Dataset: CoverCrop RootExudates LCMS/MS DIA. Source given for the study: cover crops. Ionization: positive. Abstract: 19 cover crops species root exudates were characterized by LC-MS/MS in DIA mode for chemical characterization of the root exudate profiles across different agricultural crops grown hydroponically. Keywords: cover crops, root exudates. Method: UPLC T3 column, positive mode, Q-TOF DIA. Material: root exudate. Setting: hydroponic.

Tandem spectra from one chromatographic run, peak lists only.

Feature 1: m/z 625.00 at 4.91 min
peak	m/e	Int. [%]
1	69.045	3
2	91.054	3
3	100.113	2
4	105.070	2
5	112.113	2
6	114.092	4
7	115.055	2
8	119.085	2
9	128.063	2
10	133.087	2
11	149.024	3
12	151.123	9
13	161.061	2
14	184.073	3
15	207.066	3
16	233.202	15
17	234.205	2
18	238.217	3
19	256.227	4
20	295.162	2
21	297.218	3
22	307.154	2
23	311.183	3
24	365.194	4
25	367.209	3
26	384.205	2
27	450.294	28
28	451.297	7
29	463.326	4
30	486.358	100
31	486.581	3
32	487.362	32
33	488.364	5
34	553.320	3
35	597.339	3
36	603.206	3

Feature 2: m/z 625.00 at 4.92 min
peak	m/e	Int. [%]
1	69.045	6
2	91.054	4
3	100.112	2
4	105.070	3
5	112.112	2
6	114.092	4
7	115.054	3
8	133.086	4
9	149.024	3
10	151.123	13
11	184.074	4
12	207.066	3
13	233.202	21
14	234.204	3
15	238.217	4
16	255.068	2
17	256.227	6
18	279.095	2
19	295.162	2
20	307.152	2
21	311.184	3
22	365.194	5
23	367.208	4
24	384.204	3
25	445.205	4
26	450.294	22
27	451.298	5
28	463.325	4
29	486.358	100
30	486.581	3
31	487.361	31
32	488.364	5
33	549.363	2
34	553.319	5
35	567.300	3
36	569.312	2

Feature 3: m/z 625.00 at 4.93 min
peak	m/e	Int. [%]
1	69.045	11
2	91.054	6
3	105.070	4
4	114.092	5
5	115.054	4
6	133.088	8
7	149.024	4
8	151.123	27
9	161.060	4
10	184.074	5
11	207.066	4
12	233.202	43
13	234.205	7
14	238.217	4
15	255.066	4
16	256.227	7
17	295.162	5
18	307.153	4
19	333.079	4
20	365.194	8
21	367.209	7
22	383.198	3
23	384.204	7
24	445.205	19
25	446.209	4
26	450.293	19
27	451.297	5
28	463.324	4
29	486.358	100
30	487.361	32
31	488.364	4
32	549.362	5
33	553.319	9
34	567.299	5
35	569.310	4
36	607.312	4

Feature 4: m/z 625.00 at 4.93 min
peak	m/e	Int. [%]
1	69.045	27
2	81.070	6
3	91.055	12
4	105.070	7
5	114.092	9
6	115.055	8
7	116.107	9
8	119.086	7
9	133.088	11
10	149.024	7
11	151.123	66
12	152.125	6
13	161.060	9
14	184.074	9
15	201.049	6
16	207.066	7
17	233.202	100
18	234.205	17
19	255.066	7
20	256.227	8
21	295.162	8
22	333.080	16
23	365.194	15
24	367.208	16
25	384.204	10
26	421.113	6
27	445.205	80
28	446.208	16
29	450.293	17
30	486.358	99
31	487.361	31
32	549.362	11
33	553.320	16
34	567.299	13
35	569.311	6
36	607.312	10

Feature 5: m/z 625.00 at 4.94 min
peak	m/e	Int. [%]
1	69.045	19
2	81.070	5
3	91.054	8
4	105.071	6
5	112.113	4
6	114.092	7
7	115.054	6
8	116.107	7
9	119.086	5
10	128.063	4
11	133.086	5
12	135.082	4
13	149.023	5
14	151.123	43
15	161.060	5
16	184.074	6
17	207.066	5
18	233.202	71
19	234.205	12
20	255.067	5
21	333.080	20
22	365.194	11
23	367.208	12
24	384.203	5
25	421.111	5
26	445.205	100
27	446.208	19
28	447.212	5
29	450.293	5
30	461.174	5
31	486.358	31
32	487.360	9
33	549.363	8
34	553.319	13
35	567.298	11
36	607.313	10

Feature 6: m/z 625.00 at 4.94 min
peak	m/e	Int. [%]
1	69.045	9
2	81.071	3
3	91.054	6
4	100.112	3
5	105.070	4
6	114.092	5
7	115.054	5
8	116.108	4
9	131.085	3
10	135.081	3
11	149.024	4
12	151.123	24
13	161.061	4
14	184.074	5
15	201.048	4
16	207.066	4
17	233.202	37
18	234.205	6
19	255.066	4
20	307.152	3
21	333.080	20
22	361.220	4
23	362.281	5
24	365.194	8
25	367.209	10
26	421.112	4
27	445.205	100
28	446.208	20
29	447.211	4
30	461.176	5
31	486.359	9
32	549.362	5
33	553.319	10
34	567.299	9
35	607.312	10
36	608.316	3

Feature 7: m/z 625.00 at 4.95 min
peak	m/e	Int. [%]
1	69.045	5
2	91.054	7
3	100.113	3
4	105.070	5
5	114.092	5
6	115.054	6
7	128.063	4
8	149.024	5
9	151.123	14
10	184.074	5
11	201.047	4
12	207.067	4
13	233.202	23
14	234.205	4
15	255.067	4
16	267.158	4
17	274.088	4
18	302.212	5
19	307.152	4
20	311.183	4
21	333.080	19
22	361.219	4
23	362.281	6
24	365.195	9
25	367.209	10
26	421.113	4
27	445.205	100
28	446.208	19
29	447.210	4
30	461.174	5
31	549.362	4
32	553.319	13
33	567.299	11
34	568.310	5
35	607.312	12
36	608.318	4

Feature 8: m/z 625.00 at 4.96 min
peak	m/e	Int. [%]
1	91.055	9
2	105.070	7
3	107.050	6
4	114.092	7
5	115.054	9
6	119.086	6
7	128.062	6
8	133.098	6
9	149.024	7
10	151.123	11
11	167.064	6
12	184.073	9
13	186.092	8
14	207.067	7
15	233.202	18
16	255.067	6
17	267.159	6
18	274.087	9
19	302.212	30
20	303.214	7
21	307.152	5
22	311.182	6
23	333.080	19
24	361.218	7
25	362.280	9
26	365.194	13
27	367.209	17
28	369.224	6
29	421.112	6
30	445.205	100
31	446.208	19
32	549.363	6
33	553.320	25
34	567.300	20
35	568.311	9
36	607.312	14

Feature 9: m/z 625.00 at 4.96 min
peak	m/e	Int. [%]
1	91.055	16
2	100.113	9
3	105.070	12
4	107.050	9
5	114.092	9
6	115.055	13
7	119.087	9
8	128.062	9
9	131.085	9
10	149.024	11
11	151.122	9
12	167.063	11
13	184.074	12
14	186.091	13
15	207.067	10
16	233.202	13
17	274.087	14
18	302.212	100
19	303.215	23
20	311.184	12
21	333.080	13
22	361.219	11
23	362.280	9
24	365.195	18
25	367.210	28
26	403.097	9
27	421.111	9
28	445.205	75
29	446.209	15
30	549.363	8
31	553.319	43
32	554.325	11
33	567.299	31
34	568.313	14
35	581.281	8
36	607.312	13

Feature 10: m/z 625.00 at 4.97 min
peak	m/e	Int. [%]
1	91.055	12
2	105.071	7
3	107.049	5
4	114.092	6
5	115.054	9
6	119.086	6
7	128.063	6
8	131.085	6
9	149.024	8
10	167.062	10
11	184.075	7
12	185.072	7
13	186.092	7
14	207.067	7
15	233.201	5
16	271.062	8
17	274.086	6
18	302.212	100
19	303.215	22
20	305.223	5
21	307.153	6
22	311.182	8
23	361.218	7
24	365.195	13
25	367.209	19
26	369.223	6
27	403.095	9
28	421.112	7
29	445.205	20
30	463.326	6
31	549.363	6
32	553.319	38
33	554.323	9
34	567.299	18
35	568.312	8
36	581.279	6

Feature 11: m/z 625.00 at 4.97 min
peak	m/e	Int. [%]
1	91.054	10
2	105.070	6
3	114.091	6
4	115.054	9
5	119.086	5
6	131.085	6
7	135.080	5
8	141.069	6
9	149.024	9
10	167.061	9
11	184.074	6
12	185.072	6
13	201.047	5
14	207.066	6
15	255.067	6
16	267.067	6
17	271.061	10
18	302.212	100
19	303.214	22
20	305.222	6
21	307.152	5
22	311.183	6
23	361.219	7
24	365.194	13
25	367.208	17
26	369.222	5
27	403.094	12
28	421.112	7
29	423.361	7
30	445.206	6
31	549.362	7
32	553.319	46
33	554.323	12
34	567.298	16
35	568.308	6
36	581.281	5

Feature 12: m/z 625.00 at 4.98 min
peak	m/e	Int. [%]
1	91.054	14
2	105.070	9
3	114.092	9
4	115.055	14
5	119.086	7
6	128.062	8
7	131.085	8
8	141.069	8
9	149.024	11
10	152.069	12
11	167.061	11
12	184.074	9
13	187.077	7
14	207.066	9
15	255.066	8
16	261.112	9
17	267.066	8
18	271.061	22
19	302.212	100
20	303.215	21
21	305.222	8
22	307.152	7
23	361.219	11
24	365.194	21
25	367.210	24
26	403.094	19
27	421.111	10
28	423.362	12
29	441.373	9
30	450.294	12
31	549.362	11
32	553.319	87
33	554.323	21
34	567.299	24
35	568.310	9
36	581.280	8

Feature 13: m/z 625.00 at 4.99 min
peak	m/e	Int. [%]
1	91.055	11
2	105.070	7
3	114.092	8
4	115.054	11
5	119.085	6
6	128.063	7
7	131.085	6
8	134.060	9
9	135.082	6
10	141.069	6
11	149.024	9
12	152.069	16
13	156.079	6
14	159.082	6
15	184.074	8
16	187.077	6
17	255.066	6
18	261.112	9
19	271.061	23
20	279.097	6
21	302.212	41
22	303.214	8
23	361.219	8
24	365.194	20
25	367.209	18
26	403.094	12
27	421.112	6
28	423.362	11
29	441.373	7
30	450.293	15
31	549.362	9
32	553.319	100
33	554.322	23
34	567.299	22
35	568.308	8
36	569.295	6

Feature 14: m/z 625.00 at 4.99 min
peak	m/e	Int. [%]
1	91.055	10
2	105.070	6
3	114.092	8
4	115.054	9
5	119.085	5
6	128.064	7
7	129.069	6
8	131.085	5
9	133.098	6
10	134.060	13
11	135.080	6
12	149.024	9
13	152.070	23
14	156.078	6
15	184.074	9
16	226.160	6
17	255.066	6
18	261.113	11
19	271.061	25
20	302.211	16
21	361.218	7
22	365.193	18
23	367.209	17
24	381.187	7
25	403.095	7
26	421.110	5
27	423.362	8
28	450.293	21
29	549.363	11
30	553.319	100
31	554.322	25
32	555.325	5
33	567.299	28
34	568.309	11
35	569.297	7
36	581.279	6

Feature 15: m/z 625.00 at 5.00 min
peak	m/e	Int. [%]
1	77.039	7
2	91.054	14
3	105.070	9
4	112.112	6
5	114.092	12
6	115.055	12
7	119.086	8
8	121.029	7
9	123.081	7
10	128.064	9
11	131.085	7
12	134.060	24
13	135.081	8
14	149.024	12
15	152.070	42
16	184.073	12
17	207.066	7
18	226.159	9
19	255.066	11
20	261.111	18
21	271.061	30
22	302.212	7
23	306.208	8
24	361.220	8
25	365.194	26
26	367.209	22
27	381.188	12
28	450.293	33
29	451.296	8
30	549.363	15
31	553.319	100
32	554.322	24
33	567.299	40
34	568.309	16
35	569.300	9
36	581.279	9

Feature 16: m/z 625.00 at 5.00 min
peak	m/e	Int. [%]
1	91.054	22
2	105.070	13
3	114.092	20
4	115.054	15
5	128.062	14
6	134.060	46
7	135.081	12
8	149.024	17
9	152.070	86
10	153.071	12
11	161.060	13
12	184.074	16
13	207.066	12
14	208.113	14
15	209.119	13
16	224.143	11
17	226.159	14
18	234.149	13
19	255.066	17
20	261.112	28
21	271.061	36
22	306.208	12
23	361.219	11
24	365.194	38
25	367.209	30
26	381.189	25
27	450.294	75
28	451.296	18
29	453.173	12
30	549.362	26
31	553.319	100
32	554.323	25
33	567.299	60
34	568.307	19
35	569.308	12
36	581.280	17

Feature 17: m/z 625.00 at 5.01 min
peak	m/e	Int. [%]
1	77.039	13
2	91.054	25
3	100.113	12
4	105.070	14
5	114.092	25
6	115.054	16
7	119.087	13
8	128.062	12
9	134.060	54
10	135.081	14
11	149.024	19
12	152.070	92
13	153.072	14
14	161.060	15
15	184.074	15
16	207.066	14
17	208.112	17
18	209.119	17
19	224.143	16
20	226.159	14
21	234.149	15
22	255.066	18
23	261.111	27
24	271.061	25
25	365.193	35
26	367.208	28
27	381.189	26
28	450.293	97
29	451.297	22
30	453.173	14
31	549.361	20
32	553.320	100
33	554.322	23
34	567.298	49
35	568.307	18
36	581.280	14

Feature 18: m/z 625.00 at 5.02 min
peak	m/e	Int. [%]
1	91.054	20
2	100.113	10
3	105.070	10
4	114.092	20
5	115.055	12
6	128.063	12
7	133.087	10
8	134.060	39
9	149.024	17
10	152.070	68
11	153.071	10
12	161.060	16
13	184.073	10
14	207.066	12
15	208.112	11
16	209.120	12
17	224.143	12
18	229.048	11
19	234.150	10
20	255.066	16
21	261.111	23
22	271.061	11
23	365.194	32
24	367.208	22
25	381.188	17
26	406.217	12
27	450.294	73
28	451.296	16
29	549.361	11
30	553.319	100
31	554.322	25
32	563.379	12
33	567.298	41
34	568.305	12
35	569.301	11
36	581.283	11

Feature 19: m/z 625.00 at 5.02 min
peak	m/e	Int. [%]
1	91.054	19
2	100.113	8
3	105.070	10
4	114.092	16
5	115.054	11
6	119.086	8
7	123.081	8
8	128.062	11
9	129.068	8
10	133.088	11
11	134.061	20
12	135.081	9
13	149.024	17
14	152.070	42
15	161.060	17
16	184.075	10
17	207.066	12
18	229.048	11
19	249.120	8
20	255.067	13
21	261.112	21
22	277.143	9
23	365.193	31
24	367.209	17
25	381.188	9
26	406.218	14
27	421.112	11
28	450.294	41
29	451.298	9
30	553.320	100
31	554.324	24
32	563.377	14
33	567.298	34
34	568.301	12
35	569.303	11
36	581.283	9

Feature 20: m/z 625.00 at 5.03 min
peak	m/e	Int. [%]
1	91.054	20
2	100.113	7
3	105.070	9
4	114.091	14
5	115.054	11
6	119.086	7
7	123.081	7
8	128.062	10
9	129.069	8
10	131.085	8
11	133.086	10
12	134.060	9
13	135.081	9
14	149.024	22
15	152.069	22
16	161.060	16
17	184.074	10
18	207.066	15
19	229.048	13
20	249.123	11
21	255.066	13
22	261.112	20
23	307.152	8
24	365.194	29
25	367.209	16
26	406.217	16
27	421.111	11
28	450.293	21
29	479.280	7
30	553.319	100
31	554.323	25
32	563.377	17
33	567.298	30
34	568.300	10
35	569.296	11
36	581.281	8

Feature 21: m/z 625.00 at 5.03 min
peak	m/e	Int. [%]
1	91.054	20
2	100.113	7
3	105.070	9
4	107.050	7
5	114.092	14
6	115.055	10
7	119.085	7
8	121.029	10
9	128.062	9
10	129.069	9
11	133.085	11
12	135.082	9
13	149.024	31
14	152.067	13
15	161.060	21
16	184.074	10
17	207.066	19
18	229.049	14
19	249.123	13
20	255.066	13
21	261.112	21
22	307.152	8
23	356.205	8
24	365.193	28
25	367.209	17
26	406.217	20
27	421.112	13
28	450.294	9
29	479.280	7
30	553.320	100
31	554.324	25
32	563.377	22
33	566.258	9
34	567.298	29
35	568.301	16
36	569.305	13

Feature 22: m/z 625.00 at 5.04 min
peak	m/e	Int. [%]
1	91.055	28
2	105.070	11
3	107.050	11
4	114.092	18
5	115.055	14
6	121.029	16
7	128.062	14
8	129.070	11
9	131.084	9
10	133.087	17
11	135.081	10
12	149.024	50
13	152.065	11
14	161.060	27
15	184.073	14
16	207.066	31
17	229.048	20
18	249.123	17
19	255.066	21
20	261.113	28
21	307.152	10
22	356.205	11
23	365.194	36
24	367.208	23
25	369.226	9
26	406.217	27
27	421.111	19
28	553.320	100
29	554.323	26
30	563.378	42
31	564.382	11
32	566.258	17
33	567.297	38
34	568.298	9
35	568.320	12
36	569.318	10

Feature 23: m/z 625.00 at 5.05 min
peak	m/e	Int. [%]
1	91.054	42
2	104.108	15
3	105.070	18
4	107.049	16
5	114.092	30
6	115.054	23
7	121.029	28
8	128.063	22
9	133.086	18
10	135.081	17
11	149.024	100
12	152.064	15
13	161.060	51
14	178.086	16
15	184.073	25
16	207.066	61
17	220.131	19
18	229.048	45
19	249.123	21
20	255.066	46
21	261.112	33
22	307.154	16
23	365.194	54
24	367.209	43
25	369.225	17
26	406.216	29
27	417.211	20
28	421.111	44
29	553.320	95
30	554.323	23
31	563.378	99
32	564.380	28
33	566.258	32
34	567.297	54
35	568.315	32
36	569.313	19

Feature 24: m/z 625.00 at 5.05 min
peak	m/e	Int. [%]
1	91.054	39
2	100.113	12
3	105.071	12
4	114.092	21
5	115.055	16
6	121.029	26
7	128.063	16
8	129.069	12
9	130.067	13
10	135.082	14
11	149.024	100
12	152.063	13
13	161.060	47
14	178.086	14
15	184.073	19
16	207.066	62
17	220.131	11
18	229.048	49
19	249.122	11
20	255.066	40
21	261.110	20
22	307.153	14
23	365.193	42
24	367.208	36
25	369.224	15
26	406.216	12
27	417.209	20
28	421.111	44
29	422.111	12
30	553.319	35
31	563.378	86
32	564.381	25
33	566.258	31
34	567.295	33
35	568.322	14
36	597.346	13

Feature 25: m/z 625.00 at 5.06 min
peak	m/e	Int. [%]
1	77.039	12
2	91.054	41
3	105.070	14
4	114.091	19
5	115.054	14
6	119.086	10
7	121.029	31
8	128.063	15
9	130.067	13
10	133.065	11
11	135.081	13
12	149.024	100
13	152.063	13
14	161.060	54
15	174.038	13
16	178.086	18
17	184.074	14
18	207.066	63
19	229.048	49
20	255.066	30
21	261.112	18
22	307.153	13
23	365.193	44
24	367.209	33
25	369.225	16
26	417.209	18
27	421.111	46
28	422.111	12
29	486.358	12
30	553.319	12
31	563.378	70
32	564.381	21
33	566.258	38
34	567.302	12
35	568.320	12
36	597.346	17

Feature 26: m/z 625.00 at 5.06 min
peak	m/e	Int. [%]
1	77.039	12
2	91.055	56
3	100.112	13
4	105.070	15
5	114.091	18
6	115.055	18
7	121.029	29
8	128.062	16
9	129.069	12
10	133.066	17
11	135.081	13
12	149.024	100
13	152.063	13
14	161.060	77
15	178.087	26
16	184.074	14
17	207.066	62
18	229.048	50
19	255.066	27
20	261.110	18
21	287.126	12
22	307.153	16
23	365.194	58
24	366.199	12
25	367.209	42
26	369.225	15
27	417.210	13
28	421.111	47
29	422.112	13
30	486.358	12
31	563.378	67
32	564.381	21
33	566.257	62
34	567.265	20
35	597.346	23
36	611.326	12

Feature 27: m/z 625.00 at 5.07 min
peak	m/e	Int. [%]
1	77.039	15
2	91.054	66
3	100.113	17
4	105.070	19
5	112.113	15
6	114.092	19
7	115.054	18
8	119.086	15
9	121.029	23
10	128.063	19
11	129.069	14
12	133.066	22
13	135.082	18
14	149.024	86
15	152.063	14
16	161.060	100
17	178.086	30
18	201.049	13
19	207.066	56
20	229.048	47
21	255.066	23
22	261.111	24
23	287.127	14
24	307.152	20
25	365.193	73
26	366.198	15
27	367.208	50
28	369.223	15
29	421.110	49
30	422.110	14
31	563.378	78
32	564.381	21
33	566.257	79
34	567.263	22
35	597.345	25
36	611.324	19

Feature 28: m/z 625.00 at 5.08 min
peak	m/e	Int. [%]
1	91.054	69
2	100.112	19
3	105.070	23
4	112.113	15
5	114.092	25
6	115.054	21
7	119.086	16
8	121.029	18
9	128.062	19
10	131.085	16
11	133.065	22
12	135.081	19
13	149.024	71
14	161.060	93
15	178.086	28
16	184.074	15
17	207.066	52
18	229.048	52
19	255.067	21
20	261.111	23
21	279.096	14
22	307.153	17
23	310.164	15
24	365.194	74
25	366.197	15
26	367.209	55
27	421.111	56
28	422.110	17
29	463.326	14
30	561.307	15
31	563.378	100
32	564.380	27
33	566.258	66
34	567.262	18
35	597.346	32
36	611.325	27

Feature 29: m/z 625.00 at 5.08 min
peak	m/e	Int. [%]
1	77.039	10
2	91.054	38
3	100.113	10
4	105.070	13
5	112.113	11
6	114.092	17
7	115.054	13
8	119.086	10
9	128.061	11
10	129.069	10
11	131.085	10
12	133.065	11
13	135.081	12
14	149.024	40
15	161.060	47
16	178.086	16
17	184.074	9
18	201.048	11
19	207.066	31
20	217.105	9
21	229.048	33
22	255.067	11
23	261.110	11
24	307.153	10
25	310.164	14
26	365.193	34
27	367.209	29
28	421.111	41
29	422.109	14
30	561.308	14
31	563.378	100
32	564.381	30
33	566.258	27
34	573.160	12
35	597.346	26
36	611.325	20

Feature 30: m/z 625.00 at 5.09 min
peak	m/e	Int. [%]
1	91.055	19
2	100.113	7
3	105.070	8
4	112.113	7
5	114.091	11
6	115.055	8
7	123.082	6
8	128.062	7
9	135.082	8
10	149.024	22
11	156.101	9
12	161.060	21
13	178.086	7
14	199.137	9
15	201.049	6
16	207.066	20
17	214.159	12
18	228.165	7
19	229.049	19
20	255.067	8
21	310.164	12
22	311.179	8
23	365.194	15
24	367.209	16
25	391.127	7
26	421.111	25
27	422.108	14
28	481.141	9
29	541.396	8
30	561.308	11
31	563.378	100
32	564.381	29
33	566.258	8
34	573.159	10
35	597.346	20
36	611.325	15

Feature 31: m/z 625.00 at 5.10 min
peak	m/e	Int. [%]
1	91.054	12
2	100.113	5
3	105.070	6
4	107.050	5
5	112.112	6
6	114.092	11
7	115.054	6
8	128.062	6
9	129.069	5
10	135.081	6
11	149.024	18
12	156.102	12
13	161.060	12
14	199.136	12
15	201.050	6
16	207.066	17
17	214.159	15
18	228.163	5
19	229.048	15
20	255.066	8
21	310.163	10
22	311.181	7
23	365.195	9
24	367.209	11
25	391.127	7
26	421.112	19
27	422.105	13
28	481.140	13
29	541.397	8
30	561.308	11
31	563.378	100
32	564.381	31
33	573.160	6
34	597.346	19
35	598.349	5
36	611.324	15

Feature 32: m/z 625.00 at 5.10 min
peak	m/e	Int. [%]
1	91.054	12
2	100.113	5
3	105.070	7
4	107.050	6
5	112.112	6
6	114.091	11
7	115.054	7
8	119.087	6
9	121.030	6
10	123.081	6
11	128.062	6
12	135.045	6
13	135.081	7
14	149.024	23
15	156.102	14
16	161.060	11
17	199.136	13
18	207.066	18
19	214.159	19
20	229.048	20
21	255.066	8
22	310.165	9
23	311.180	8
24	365.194	9
25	367.209	13
26	391.127	10
27	421.111	20
28	422.106	15
29	481.140	13
30	541.397	8
31	561.308	13
32	563.378	100
33	564.381	30
34	597.346	30
35	598.350	7
36	611.325	18

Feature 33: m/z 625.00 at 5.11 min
peak	m/e	Int. [%]
1	91.055	12
2	100.113	6
3	105.070	8
4	107.050	8
5	112.113	7
6	114.092	12
7	115.055	9
8	119.086	6
9	121.029	9
10	128.061	7
11	135.045	8
12	135.081	7
13	149.024	35
14	156.102	15
15	161.060	11
16	199.136	11
17	207.066	25
18	214.159	16
19	229.048	30
20	255.067	8
21	310.165	8
22	311.182	8
23	365.193	9
24	367.210	18
25	391.128	11
26	421.111	26
27	422.107	13
28	481.140	10
29	541.396	9
30	561.308	11
31	563.378	100
32	564.381	30
33	576.409	7
34	597.346	54
35	598.349	14
36	611.325	23

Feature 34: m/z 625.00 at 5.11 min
peak	m/e	Int. [%]
1	91.054	13
2	105.070	9
3	107.050	10
4	112.113	8
5	114.092	10
6	115.055	9
7	119.086	7
8	121.029	11
9	123.082	7
10	128.063	7
11	135.044	10
12	135.081	7
13	149.024	42
14	156.102	12
15	161.061	8
16	184.075	7
17	201.049	7
18	207.066	28
19	214.159	10
20	229.048	28
21	255.066	8
22	281.046	8
23	354.188	7
24	365.194	9
25	367.209	25
26	391.127	8
27	421.111	25
28	422.111	10
29	541.396	7
30	561.309	7
31	563.378	100
32	564.381	29
33	576.408	8
34	597.346	77
35	598.350	21
36	611.325	20

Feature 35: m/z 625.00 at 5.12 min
peak	m/e	Int. [%]
1	91.054	11
2	100.112	6
3	105.070	7
4	107.050	9
5	112.112	7
6	114.092	9
7	115.054	8
8	119.086	6
9	121.029	12
10	123.082	7
11	133.096	6
12	135.044	11
13	149.024	38
14	161.060	6
15	184.074	6
16	207.066	21
17	210.148	6
18	229.047	20
19	253.050	7
20	255.067	6
21	259.101	6
22	279.095	6
23	281.045	9
24	365.193	8
25	367.209	26
26	421.111	18
27	428.233	6
28	450.292	8
29	541.396	8
30	563.378	100
31	564.381	30
32	576.408	10
33	597.346	90
34	598.350	24
35	611.325	18
36	613.324	7

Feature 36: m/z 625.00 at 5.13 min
peak	m/e	Int. [%]
1	91.055	11
2	105.070	7
3	107.050	11
4	112.112	7
5	114.092	9
6	115.055	8
7	121.029	12
8	123.081	6
9	133.087	7
10	135.045	13
11	135.081	6
12	149.024	39
13	161.061	6
14	163.039	6
15	184.073	6
16	207.066	20
17	229.048	16
18	253.051	6
19	278.137	6
20	281.045	9
21	297.168	6
22	365.193	7
23	367.209	24
24	421.112	14
25	428.230	7
26	450.293	14
27	541.397	8
28	563.378	100
29	564.381	31
30	576.409	10
31	597.346	100
32	598.349	27
33	599.353	6
34	603.207	7
35	611.325	19
36	613.325	8

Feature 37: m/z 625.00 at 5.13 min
peak	m/e	Int. [%]
1	77.039	6
2	91.055	10
3	105.070	6
4	107.049	9
5	112.113	6
6	114.092	9
7	115.055	7
8	119.085	5
9	121.029	14
10	123.081	7
11	128.063	6
12	133.088	6
13	135.044	11
14	149.024	43
15	163.040	6
16	207.066	20
17	226.160	8
18	229.048	15
19	278.136	6
20	281.045	6
21	297.167	7
22	354.191	6
23	365.194	8
24	367.209	21
25	421.112	12
26	428.231	9
27	450.293	21
28	541.396	7
29	563.378	100
30	564.381	29
31	576.409	8
32	597.346	86
33	598.349	23
34	603.206	7
35	611.325	20
36	613.327	7

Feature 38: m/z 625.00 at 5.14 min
peak	m/e	Int. [%]
1	77.039	6
2	91.055	12
3	105.070	7
4	107.050	8
5	112.112	7
6	114.092	9
7	115.054	8
8	121.029	16
9	123.082	10
10	128.062	7
11	133.087	9
12	135.045	10
13	149.024	46
14	207.066	21
15	226.160	11
16	229.048	13
17	255.066	6
18	278.138	8
19	307.153	6
20	354.189	6
21	365.194	10
22	367.208	22
23	421.111	12
24	428.231	15
25	450.294	31
26	451.297	7
27	463.325	6
28	541.396	8
29	563.378	100
30	564.381	30
31	576.410	9
32	597.346	65
33	598.349	17
34	603.205	7
35	611.326	23
36	613.332	8

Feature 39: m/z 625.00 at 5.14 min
peak	m/e	Int. [%]
1	91.055	13
2	105.070	9
3	112.113	7
4	114.092	10
5	115.054	9
6	121.029	14
7	123.081	10
8	133.088	10
9	135.082	7
10	149.024	41
11	161.061	8
12	207.066	20
13	226.160	11
14	229.049	10
15	255.068	7
16	278.138	8
17	307.152	7
18	311.184	8
19	354.190	8
20	365.195	11
21	367.209	21
22	369.224	7
23	421.111	12
24	422.114	7
25	428.231	21
26	428.732	7
27	450.294	51
28	451.298	12
29	541.397	8
30	563.379	100
31	564.381	29
32	576.409	8
33	597.346	50
34	598.350	12
35	611.325	23
36	613.334	8

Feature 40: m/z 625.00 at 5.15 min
peak	m/e	Int. [%]
1	77.039	8
2	91.054	16
3	105.070	12
4	114.092	13
5	115.055	11
6	119.086	9
7	121.029	13
8	123.081	11
9	128.064	9
10	133.088	13
11	135.082	10
12	149.024	39
13	161.061	11
14	207.066	18
15	210.150	9
16	226.161	14
17	255.067	9
18	307.154	9
19	311.183	12
20	365.196	16
21	367.209	23
22	379.175	9
23	405.246	10
24	421.112	14
25	422.116	10
26	428.231	29
27	450.294	88
28	451.297	19
29	541.395	8
30	563.378	100
31	564.381	31
32	576.409	10
33	597.346	66
34	598.351	17
35	611.324	28
36	613.333	11
